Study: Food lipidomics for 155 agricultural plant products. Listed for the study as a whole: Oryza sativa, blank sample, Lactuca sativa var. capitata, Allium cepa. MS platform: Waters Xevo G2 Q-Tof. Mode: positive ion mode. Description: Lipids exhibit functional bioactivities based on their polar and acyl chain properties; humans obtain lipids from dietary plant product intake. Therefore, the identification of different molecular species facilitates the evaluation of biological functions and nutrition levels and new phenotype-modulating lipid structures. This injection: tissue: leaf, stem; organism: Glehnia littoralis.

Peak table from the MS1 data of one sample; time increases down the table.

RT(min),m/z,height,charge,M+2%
6.10,285.2594,9.6e2,-,-
6.10,229.1943,9.5e2,-,-
6.10,175.1487,9.4e2,-,-
6.10,339.3068,8.9e2,-,-
6.10,353.3175,8.2e2,-,-
6.10,906.7171,8.2e2,-,-
6.10,109.1030,7.7e2,-,-
6.10,715.5028,7.7e2,-,-
6.10,299.2678,4.8e2,-,-
6.10,827.7052,4.4e2,-,-
6.14,409.3791,2.1e3,-,-
6.14,231.2112,1.8e3,-,-
6.14,787.6001,1.8e3,-,-
6.14,271.2391,1.7e3,-,-
6.14,259.2456,1.7e3,-,-
6.14,123.1169,1.3e3,-,-
6.14,121.1021,1.3e3,-,-
6.14,327.3016,1.2e3,-,-
6.14,313.2890,1.1e3,-,-
6.14,1055.8030,1.0e3,-,-
6.14,896.7274,1.0e3,-,-
6.14,845.6530,9.8e2,-,-
6.14,691.5048,8.9e2,-,-
6.14,161.1329,8.4e2,-,-
6.14,201.1623,8.4e2,-,-
6.14,1023.8129,3.4e2,-,-
6.18,971.7826,1.9e3,-,-
6.18,782.5532,1.4e3,-,-
6.18,762.5628,8.5e2,-,-
6.18,716.5185,7.1e2,-,-
6.18,810.6497,5.7e2,-,-
6.18,1029.8630,3.2e2,-,-
6.21,837.6642,2.1e3,1,-
6.21,543.4913,2.0e3,-,-
6.21,910.7455,1.8e3,1,-
6.21,622.5862,1.2e3,-,-
6.21,712.6613,9.5e2,-,-
6.21,165.1273,7.5e2,-,-
6.21,900.7431,4.6e2,-,-
6.24,744.5788,1.9e3,-,-
6.24,170.1307,9.2e2,-,-
6.24,939.7712,6.8e2,-,-
6.24,955.7766,6.4e2,-,-
6.24,1065.8680,5.9e2,-,-
6.24,599.5103,5.3e2,-,-
6.24,688.4898,2.7e2,-,-
6.27,716.6373,7.3e2,-,-
6.27,698.6130,7.3e2,-,-
6.27,1008.8410,4.1e2,-,-
6.30,629.5638,2.0e3,-,-
6.30,979.7656,1.3e3,-,-
6.30,662.6101,1.0e3,-,-
6.30,786.6181,8.7e2,-,-
6.30,715.6373,7.0e2,-,-
6.30,903.7669,6.6e2,-,-
6.30,1051.8557,6.5e2,-,-
6.30,1028.8214,5.0e2,-,-
6.30,129.1011,4.3e2,-,-
6.30,1066.8453,4.3e2,-,-
6.32,1058.8453,1.0e3,-,-
6.32,1040.8043,9.7e2,-,-
6.32,860.6977,6.5e2,-,-
6.32,906.7951,5.2e2,-,-
6.32,742.6288,4.3e2,-,-
6.33,957.8150,7.3e2,-,-
6.33,760.6020,6.2e2,-,-
6.33,902.7379,6.1e2,-,-
6.33,1012.8505,5.8e2,-,-
6.33,1022.7889,5.6e2,-,-
6.33,271.2440,5.3e2,-,-
6.33,395.3697,3.9e2,-,-
6.33,785.5662,3.4e2,-,-
6.34,568.5799,1.3e3,-,-
6.34,1031.8042,1.2e3,-,-
6.34,971.8188,1.0e3,-,-
6.34,691.5190,4.8e2,-,-
6.34,786.5984,4.6e2,-,-
6.34,125.1074,4.1e2,-,-
6.34,1055.8846,3.6e2,-,-
6.35,682.6609,1.4e3,-,-
6.35,1011.8666,1.0e3,-,-
6.35,958.8002,7.8e2,-,-
6.35,830.6553,7.7e2,-,-
6.35,971.7663,7.1e2,-,-
6.35,907.7869,5.9e2,-,-
6.35,1056.8773,4.2e2,-,-
6.35,1009.8317,3.4e2,-,-
6.37,740.4900,9.4e2,-,-
6.37,889.5131,9.0e2,-,-
6.37,740.4625,8.7e2,-,-
6.37,803.5954,8.3e2,-,-
6.37,885.7523,8.1e2,-,-
6.37,712.6794,7.8e2,1,-
6.37,890.7832,6.3e2,-,-
6.37,898.7121,5.2e2,-,-
6.37,715.5040,4.4e2,-,-
6.37,784.5728,4.1e2,-,-
6.37,177.1618,4.0e2,-,-
6.40,738.4798,2.0e3,-,-
6.40,824.6915,1.8e3,-,-
6.40,799.6418,1.5e3,-,-
6.40,837.7393,7.8e2,-,-
6.40,931.8100,7.5e2,-,-
6.40,1027.8263,5.9e2,-,-
6.40,1054.8823,5.4e2,-,-
6.40,662.6304,5.4e2,-,-
6.40,1038.8706,4.8e2,-,-
6.40,111.0927,4.2e2,-,-
6.40,163.1476,3.4e2,-,-
6.40,812.6804,3.2e2,-,-
6.40,940.7948,2.9e2,-,-
6.42,1025.8067,1.5e3,-,-
6.42,991.8120,5.6e2,-,-
6.42,854.6629,2.6e2,-,-
6.44,268.2264,2.0e3,1,-
6.44,781.6200,1.5e3,-,-
6.44,946.7530,1.3e3,-,-
6.44,694.6647,1.1e3,-,-
6.44,708.6080,9.6e2,-,-
6.44,171.1486,7.6e2,-,-
6.44,914.7399,6.7e2,-,-
6.44,169.1329,6.3e2,-,-
6.44,530.5030,5.2e2,-,-
6.44,1069.8668,5.1e2,-,-
6.44,1029.7630,4.8e2,-,-
6.45,997.8101,1.1e3,-,-
6.45,628.5476,9.0e2,-,-
6.45,996.8045,5.2e2,-,-
6.46,998.8051,1.1e3,-,-
6.46,610.5571,7.7e2,-,-
6.46,838.7472,6.9e2,-,-
6.46,954.7952,6.4e2,-,-
6.46,945.7291,5.5e2,-,-
6.46,1074.8646,5.0e2,-,-
6.46,710.6128,2.8e2,-,-
6.47,886.7368,1.3e3,-,-
6.47,628.5564,9.3e2,-,-
6.47,1040.8492,9.2e2,-,-
6.47,170.1278,8.7e2,-,-
6.47,1008.8009,5.9e2,-,-
6.47,190.9610,4.9e2,-,-
6.47,971.7932,4.9e2,-,-
6.47,1055.9066,4.3e2,-,-
6.47,645.5570,3.4e2,-,-
6.48,188.9566,6.9e2,-,-
6.48,1464.9864,4.8e2,-,-
6.48,888.5019,2.8e2,-,-
6.49,857.6768,1.4e3,-,-
6.49,873.5831,1.3e3,-,-
6.49,946.7755,1.3e3,-,-
6.49,884.7249,1.0e3,-,-
6.49,149.9314,1.0e3,-,-
6.49,1068.8785,8.1e2,-,-
6.49,1028.8511,7.5e2,-,-
6.49,932.8356,6.8e2,-,-
6.49,839.6590,4.5e2,-,-
6.49,475.4318,2.8e2,-,-
6.50,698.6066,1.3e3,-,-
6.50,822.6642,1.2e3,-,-
6.50,699.6041,1.0e3,-,-
6.50,555.4412,9.8e2,-,-
6.50,1052.8768,6.9e2,-,-
6.50,1023.8649,5.3e2,-,-
6.50,872.6818,4.3e2,-,-
6.50,808.6716,4.3e2,-,-
6.50,803.5876,4.2e2,-,-
6.50,535.4312,2.7e2,-,-
6.51,990.8058,9.9e2,-,-
6.51,677.6134,9.2e2,-,-
6.51,981.8009,8.0e2,-,-
6.51,1011.8774,6.5e2,-,-
6.51,1022.8292,5.7e2,-,-
6.51,900.7492,4.9e2,-,-
6.51,702.6339,4.5e2,-,-
6.52,891.7955,1.2e3,-,-
6.52,859.7289,9.4e2,-,-
6.52,1053.8715,8.1e2,-,-
6.52,931.8218,7.7e2,-,-
6.52,1462.9719,6.3e2,1,-
6.52,203.1793,6.0e2,-,-
6.52,301.2180,5.7e2,-,-
6.52,842.6426,5.5e2,-,-
6.52,746.5800,5.2e2,-,-
6.52,338.3408,4.0e2,-,-
6.52,768.6353,3.3e2,-,-
6.52,686.6186,3.0e2,-,-
6.52,1011.8455,8.8e2,-,-
6.52,767.6164,8.5e2,-,-
6.52,1042.8420,8.1e2,-,-
6.52,941.7744,7.6e2,-,-
6.52,629.5679,7.4e2,-,-
6.52,395.3661,6.3e2,-,-
6.52,760.5738,6.2e2,-,-
6.52,906.7849,6.1e2,-,-
6.52,735.6363,4.2e2,-,-
6.52,845.7266,3.7e2,-,-
6.52,151.0767,3.5e2,-,-
6.52,581.4338,3.0e2,-,-
6.52,804.5688,2.9e2,-,-
6.53,763.6009,2.2e3,-,-
6.53,761.5842,1.7e3,1,-
6.53,957.7799,1.4e3,-,-
6.53,890.7975,1.2e3,-,-
6.53,772.2651,8.8e2,-,-
6.53,980.8023,8.6e2,-,-
6.53,766.6531,7.4e2,-,-
6.53,979.7747,7.2e2,-,-
6.53,796.6576,6.6e2,-,-
6.53,989.8110,6.5e2,-,-
6.53,827.7030,5.0e2,-,-
6.53,774.2600,4.9e2,-,-
6.53,217.1941,4.5e2,-,-
6.53,1267.0392,3.3e2,-,-
6.54,947.7825,1.8e3,1,-
6.54,391.2833,1.7e3,-,-
6.54,875.5300,1.4e3,1,-
6.54,787.6045,1.3e3,1,-
6.54,893.5398,8.6e2,1,-
6.54,1065.8554,6.7e2,-,-
6.54,886.7009,6.2e2,-,-
6.54,825.7075,6.2e2,-,-
6.54,892.5293,3.5e2,-,-
6.55,904.7616,1.8e3,-,-
6.55,823.6743,1.2e3,-,-
6.55,779.5969,9.1e2,-,-
6.55,844.7249,8.5e2,-,-
6.55,907.7960,6.6e2,-,-
6.55,1072.8603,4.7e2,-,-
6.55,716.5233,4.7e2,-,-
6.55,1030.8367,4.2e2,-,-
6.55,990.7810,4.2e2,-,-
6.55,984.8521,4.1e2,-,-
6.55,743.6578,4.1e2,-,-
6.56,979.7980,1.1e3,-,-
6.56,677.6076,9.9e2,-,-
6.56,170.1253,9.0e2,-,-
6.56,628.5656,7.5e2,-,-
6.56,797.6446,4.7e2,-,-
6.56,427.3824,4.1e2,-,-
6.56,933.7992,3.2e2,-,-
6.57,170.1301,1.1e3,-,-
6.57,696.6551,9.6e2,-,-
6.57,822.6566,9.3e2,-,-
6.57,828.7142,8.0e2,-,-
6.57,427.3742,7.6e2,-,-
6.57,895.7047,7.3e2,-,-
6.57,1007.8047,5.3e2,-,-
6.57,985.8295,4.3e2,-,-
6.57,219.1720,3.7e2,-,-
6.58,981.8191,1.1e3,-,-
6.58,1054.8982,1.1e3,-,-
6.58,147.9322,8.9e2,-,-
6.58,1034.8587,8.0e2,-,-
6.58,751.6300,6.8e2,-,-
6.58,392.2829,6.7e2,-,-
6.58,736.6755,6.1e2,-,-
6.58,1270.0568,5.7e2,-,-
6.58,842.6663,5.1e2,-,-
6.58,1068.8690,5.0e2,-,-
6.58,544.4944,5.0e2,-,-
6.58,1031.8045,4.4e2,-,-
6.58,535.4348,4.3e2,-,-
6.58,1071.8729,4.2e2,-,-
6.58,183.1488,3.6e2,-,-
6.58,1075.8740,3.1e2,-,-
6.58,874.5419,1.3e3,-,-
6.58,905.7728,1.2e3,-,-
6.58,949.7890,9.2e2,-,-
6.58,931.8178,8.0e2,-,-
6.58,648.5837,5.8e2,-,-
6.58,810.6810,5.3e2,-,-
6.58,1065.8734,5.1e2,-,-
6.58,967.7768,3.8e2,-,-
6.58,888.7129,3.6e2,-,-
6.59,896.7194,1.7e3,1,-
6.59,885.7195,1.6e3,-,-
6.59,984.8260,1.3e3,-,-
6.59,759.5824,1.1e3,-,-
6.59,714.4932,7.6e2,-,-
6.59,1041.8296,7.6e2,-,-
6.59,997.7856,4.8e2,-,-
6.59,873.7446,3.6e2,-,-
6.59,896.7089,1.8e3,-,-
6.59,1053.8685,1.7e3,-,-
6.59,554.4467,9.4e2,-,-
6.59,999.8134,7.6e2,-,-
6.59,893.7196,7.4e2,-,-
6.59,1038.8330,7.1e2,-,-
6.59,794.6940,6.2e2,-,-
6.59,697.6896,5.0e2,-,-
6.59,963.7628,4.8e2,-,-
6.59,965.7708,4.7e2,-,-
6.59,1022.8505,4.3e2,-,-
6.59,1048.8424,4.2e2,-,-
6.60,149.0199,8.9e2,-,-
6.60,1023.8452,8.5e2,-,-
6.60,824.7002,8.3e2,-,-
6.60,169.1331,8.2e2,-,-
6.60,869.7344,8.1e2,-,-
6.60,974.8086,7.8e2,-,-
6.60,762.5869,7.1e2,-,-
6.60,1066.8779,6.4e2,-,-
6.60,659.5980,5.8e2,-,-
6.60,744.5856,5.5e2,-,-
6.60,862.6976,5.2e2,-,-
6.60,706.6113,5.2e2,-,-
6.60,945.7756,4.7e2,-,-
6.60,1055.8851,4.3e2,-,-
6.60,1036.8172,3.9e2,-,-
6.61,884.7158,2.2e3,-,-
6.61,782.5608,1.2e3,-,-
6.61,149.0231,1.0e3,-,-
6.61,872.7116,9.3e2,1,-
6.61,1023.8195,8.3e2,-,-
6.61,823.6656,1.7e3,-,-
6.61,898.7404,7.7e2,1,-
6.61,1009.8330,6.8e2,-,-
6.61,869.7607,5.6e2,-,-
6.61,1095.9054,5.1e2,-,-
6.62,910.7512,2.1e3,1,41
6.62,691.5095,9.1e2,-,-
6.62,829.7307,7.4e2,-,-
6.62,898.7244,7.2e2,-,-
6.62,967.7928,4.8e2,-,-
6.62,810.6556,3.7e2,-,-
6.62,1030.7776,3.6e2,-,-
6.62,1094.9060,3.5e2,-,-
6.63,989.7948,8.5e2,-,-
6.63,952.7685,6.6e2,-,-
6.63,1042.8375,5.7e2,-,-
6.63,779.6694,5.5e2,-,-
6.63,1040.8127,4.2e2,-,-
6.63,824.6759,1.4e3,1,-
6.63,760.5804,8.5e2,-,-
6.63,111.0912,6.6e2,-,-
6.63,984.7928,5.4e2,-,-
6.63,1027.8230,5.1e2,-,-
6.63,798.6550,4.5e2,-,-
6.63,825.7115,3.1e2,-,-
6.63,964.7834,3.0e2,-,-
6.64,871.7009,1.4e3,-,-
6.64,911.7466,1.3e3,-,-
6.64,865.6973,1.1e3,-,-
6.64,730.6743,6.4e2,-,-
6.64,867.6984,5.3e2,-,-
6.64,764.5920,4.9e2,-,-
6.64,759.5504,4.5e2,-,-
6.64,740.6590,3.6e2,-,-
6.64,114.0908,3.3e2,-,-
6.64,893.5706,3.2e2,-,-
6.64,891.7801,2.8e2,-,-
6.65,627.5459,1.1e3,-,-
6.65,714.4968,8.3e2,-,-
6.65,397.3787,8.1e2,-,-
6.65,794.6932,6.3e2,-,-
6.65,1267.0292,6.2e2,-,-
6.65,951.7755,6.1e2,-,-
6.65,1001.8230,5.6e2,-,-
6.65,561.5052,4.1e2,-,-
6.65,707.6692,2.6e2,-,-
6.66,888.7619,1.3e3,-,-
6.66,866.7089,1.1e3,-,-
6.66,796.6668,7.1e2,-,-
6.66,1040.8577,5.7e2,-,-
6.66,880.6791,4.0e2,-,-
6.66,776.6868,4.0e2,-,-
6.67,884.7034,1.9e3,-,-
6.67,879.6870,1.0e3,-,-
6.67,889.7766,8.8e2,-,-
6.67,1268.0326,8.2e2,-,-
6.67,715.5095,5.8e2,-,-
6.67,737.6116,4.0e2,-,-
6.67,151.1224,3.6e2,-,-
6.67,301.2127,2.7e2,-,-
6.68,205.1958,1.6e3,-,-
6.68,271.2399,1.4e3,-,-
6.68,890.8065,1.2e3,-,-
6.68,259.2408,1.2e3,-,-
6.68,407.3648,8.3e2,-,-
6.68,745.6994,7.9e2,-,-
6.68,718.5435,7.7e2,-,-
6.68,896.7347,6.2e2,-,-
6.68,381.3472,5.6e2,-,-
6.68,175.1483,4.9e2,-,-
6.68,229.1982,3.1e2,-,-
6.70,543.4923,2.1e3,1,-
6.70,217.1953,2.1e3,-,-
6.70,203.1795,2.0e3,-,-
6.70,189.1636,1.7e3,-,-
6.70,761.5871,1.7e3,-,-
6.70,149.1326,1.6e3,-,-
6.70,163.1477,1.3e3,-,-
6.70,273.2575,1.3e3,-,-
6.70,891.7918,1.1e3,-,-
6.70,231.2107,1.1e3,-,-
6.70,395.3679,9.4e2,-,-
6.70,137.1321,8.9e2,-,-
6.70,477.4424,7.7e2,-,-
6.70,123.1182,7.6e2,-,-
6.70,313.2830,7.0e2,-,-
